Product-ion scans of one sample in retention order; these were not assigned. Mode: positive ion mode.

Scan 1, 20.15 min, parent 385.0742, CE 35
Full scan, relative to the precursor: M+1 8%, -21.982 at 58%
[209.0402, 100.00];[367.0777, 20.67];[251.1208, 19.18];[305.1179, 7.32];[349.1205, 7.03];[339.0900, 6.57];[309.1223, 6.23];[281.1222, 4.55];[199.0774, 4.05];[323.0929, 3.40];[273.0928, 2.11]

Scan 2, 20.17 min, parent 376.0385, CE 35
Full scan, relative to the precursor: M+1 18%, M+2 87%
[307.9855, 100.00]

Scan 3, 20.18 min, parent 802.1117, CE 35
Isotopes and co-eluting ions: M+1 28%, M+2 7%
[277.0682, 100.00];[303.0544, 68.90];[766.8055, 58.40];[464.9436, 39.94];[784.9669, 27.34];[321.1447, 15.25];[483.0790, 12.83];[259.1782, 11.91];[783.9665, 11.59];[446.9021, 7.60];[482.0747, 3.39];[429.0168, 2.52];[231.1467, 2.30];[736.5701, 2.16]

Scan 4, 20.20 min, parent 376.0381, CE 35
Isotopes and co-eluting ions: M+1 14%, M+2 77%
[308.0208, 100.00]

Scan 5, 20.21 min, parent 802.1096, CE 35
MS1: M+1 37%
[277.0693, 100.00];[303.0431, 64.01];[766.8250, 53.32];[465.1098, 36.96];[784.8603, 25.34];[320.9523, 19.20];[483.0141, 13.98];[259.1235, 12.20];[783.9845, 11.08];[447.0430, 7.17];[464.4461, 5.42];[766.1584, 3.93];[428.9345, 3.21];[482.1527, 3.20];[231.0870, 2.20]

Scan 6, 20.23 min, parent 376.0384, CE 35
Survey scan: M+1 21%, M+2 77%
[307.9765, 100.00]

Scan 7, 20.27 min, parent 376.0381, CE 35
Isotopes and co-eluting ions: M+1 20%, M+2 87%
[307.9980, 100.00]

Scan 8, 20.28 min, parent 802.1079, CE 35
[277.0811, 100.00];[303.1589, 65.23];[766.7685, 60.21];[465.0015, 43.33];[320.9091, 20.41];[785.0782, 17.83];[784.1680, 15.60];[483.1166, 12.19];[259.0555, 10.18];[447.0032, 8.67];[482.2675, 4.82];[428.9936, 3.27];[736.4612, 2.57]

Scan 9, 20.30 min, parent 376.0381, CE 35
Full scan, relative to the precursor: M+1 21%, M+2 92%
[307.9715, 100.00]

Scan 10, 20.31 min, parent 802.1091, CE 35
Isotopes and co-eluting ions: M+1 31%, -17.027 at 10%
[277.0594, 100.00];[303.0500, 67.77];[766.7459, 57.37];[464.9745, 42.02];[784.8961, 22.41];[320.9811, 19.78];[483.1015, 13.07];[784.0053, 12.00];[259.1349, 11.96];[446.9588, 9.24];[482.1993, 3.03];[428.9655, 2.65];[231.1129, 2.45]

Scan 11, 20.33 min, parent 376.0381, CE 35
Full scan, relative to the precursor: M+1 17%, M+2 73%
[307.9815, 100.00]

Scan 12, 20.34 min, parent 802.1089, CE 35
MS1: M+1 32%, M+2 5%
[277.0823, 100.00];[303.1533, 56.15];[766.8003, 52.25];[465.0741, 37.70];[785.0343, 17.49];[321.1028, 15.87];[784.0779, 14.37];[259.1228, 10.70];[483.1958, 9.50];[446.9503, 7.38];[482.4481, 5.47];[736.6542, 2.47];[428.9865, 2.27];[231.0415, 2.23]

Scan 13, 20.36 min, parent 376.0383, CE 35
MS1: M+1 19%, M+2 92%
[307.9651, 100.00]

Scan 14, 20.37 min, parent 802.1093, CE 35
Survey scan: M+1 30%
[277.0471, 100.00];[303.0293, 62.01];[766.8656, 55.18];[465.0406, 39.82];[785.0141, 19.71];[321.0278, 17.19];[784.1025, 15.54];[483.0568, 12.52];[259.0915, 10.50];[447.0484, 7.12];[482.1849, 4.78];[320.3692, 3.44];[428.9164, 2.49];[736.5401, 2.04]

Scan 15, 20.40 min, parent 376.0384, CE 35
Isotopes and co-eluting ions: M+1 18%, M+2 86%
[307.9585, 100.00]

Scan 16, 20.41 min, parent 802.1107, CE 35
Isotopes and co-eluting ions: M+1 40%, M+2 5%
[277.1645, 100.00];[303.0677, 60.50];[766.7918, 54.49];[464.9926, 36.33];[784.9327, 16.96];[321.1003, 15.43];[483.0367, 14.26];[784.1591, 11.71];[259.1102, 10.83];[446.9692, 6.15];[320.3805, 3.83];[429.0712, 3.40];[482.1294, 3.33];[231.1963, 2.45]

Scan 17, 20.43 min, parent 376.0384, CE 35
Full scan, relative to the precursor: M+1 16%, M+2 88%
[307.9935, 100.00]

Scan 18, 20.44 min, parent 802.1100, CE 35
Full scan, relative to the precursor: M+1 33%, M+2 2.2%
[277.1509, 100.00];[303.1475, 63.09];[766.9171, 53.27];[465.0223, 41.80];[785.0119, 21.09];[320.9587, 19.31];[483.0707, 15.50];[784.0938, 14.93];[259.1155, 10.13];[446.9714, 7.24];[429.0652, 3.41];[482.1509, 3.20];[766.2377, 2.61]

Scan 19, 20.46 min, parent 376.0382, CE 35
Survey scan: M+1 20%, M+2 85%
[307.9944, 100.00]

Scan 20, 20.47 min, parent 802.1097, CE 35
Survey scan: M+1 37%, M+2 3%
[277.0765, 100.00];[303.0637, 65.72];[766.7961, 56.10];[465.0104, 43.31];[785.0212, 19.64];[321.0160, 18.93];[483.1198, 13.22];[784.1397, 13.13];[259.0519, 12.51];[446.9803, 7.06];[482.2579, 5.28];[231.1117, 2.93];[429.0045, 2.64]

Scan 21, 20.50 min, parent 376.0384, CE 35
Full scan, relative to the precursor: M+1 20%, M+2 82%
[307.9935, 100.00]

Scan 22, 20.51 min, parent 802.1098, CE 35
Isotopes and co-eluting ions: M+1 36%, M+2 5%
[277.0663, 100.00];[303.0418, 62.40];[766.7953, 53.52];[465.0461, 39.18];[784.9614, 20.92];[320.8879, 20.68];[784.1176, 13.39];[259.1336, 11.46];[483.0410, 10.82];[447.0150, 6.70];[482.3843, 5.36];[429.0879, 2.85];[231.1983, 2.56]

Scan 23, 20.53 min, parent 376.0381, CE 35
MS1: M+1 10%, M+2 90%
[307.9691, 100.00]

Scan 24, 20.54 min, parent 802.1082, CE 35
[277.0827, 100.00];[303.0416, 60.60];[766.7750, 57.96];[465.1332, 36.89];[785.0247, 20.01];[320.9244, 19.03];[784.1994, 12.71];[483.0433, 12.66];[259.1171, 10.48];[446.9217, 6.56];[464.4870, 4.61];[482.2520, 3.90];[429.0210, 2.68];[231.0969, 2.07]

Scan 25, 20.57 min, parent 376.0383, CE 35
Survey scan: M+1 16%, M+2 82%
[307.9622, 100.00]

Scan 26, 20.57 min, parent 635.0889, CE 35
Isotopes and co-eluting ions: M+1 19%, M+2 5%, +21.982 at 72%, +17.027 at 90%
[277.1299, 100.00];[617.0080, 31.25];[303.0545, 20.39];[320.9872, 17.44];[315.1385, 12.05];[259.0487, 8.22];[307.1022, 5.02];[415.2991, 4.99];[598.9612, 4.94];[472.9343, 4.64];[297.0926, 4.63];[221.1817, 4.62];[397.3663, 4.41];[474.2884, 2.97];[603.3327, 2.46];[231.1459, 2.00]

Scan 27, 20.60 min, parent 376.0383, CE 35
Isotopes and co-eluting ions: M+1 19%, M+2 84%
[307.9716, 100.00]

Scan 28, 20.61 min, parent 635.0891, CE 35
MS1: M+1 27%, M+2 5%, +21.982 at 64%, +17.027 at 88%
[277.0688, 100.00];[617.0182, 33.67];[303.1246, 21.00];[321.0743, 13.49];[315.0450, 10.88];[259.1311, 9.81];[397.2539, 9.32];[307.1506, 7.98];[221.1279, 6.46];[297.1089, 5.87];[598.8969, 5.33];[473.0322, 4.77];[474.2684, 4.57];[415.3660, 4.51];[603.3153, 3.29];[231.1016, 3.15];[465.1381, 2.29]

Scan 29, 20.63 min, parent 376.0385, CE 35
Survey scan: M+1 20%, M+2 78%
[307.9642, 100.00]

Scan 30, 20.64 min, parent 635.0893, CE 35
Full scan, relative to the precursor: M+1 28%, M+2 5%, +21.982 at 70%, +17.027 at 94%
[277.0636, 100.00];[617.1000, 40.87];[303.1223, 21.24];[321.0545, 15.54];[315.1303, 11.18];[259.1018, 10.46];[397.1639, 7.67];[221.1956, 6.43];[297.0815, 5.75];[598.9565, 5.39];[307.1172, 4.99];[415.2813, 4.93];[474.2672, 4.93];[473.1639, 3.25];[603.2734, 3.02];[279.0071, 2.73];[231.1071, 2.50];[447.1343, 2.15]

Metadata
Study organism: Eucalyptus camaldulensis
Instrument: LTQ-FT (Thermo Fisher Scientific)
Sample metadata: organism: Eucalyptus camaldulensis; tissue: leaf; isolate: KDRI2022_SE32_EC0001
Project: Eucalyptus camaldulensis leaf metabolite analysis
Repository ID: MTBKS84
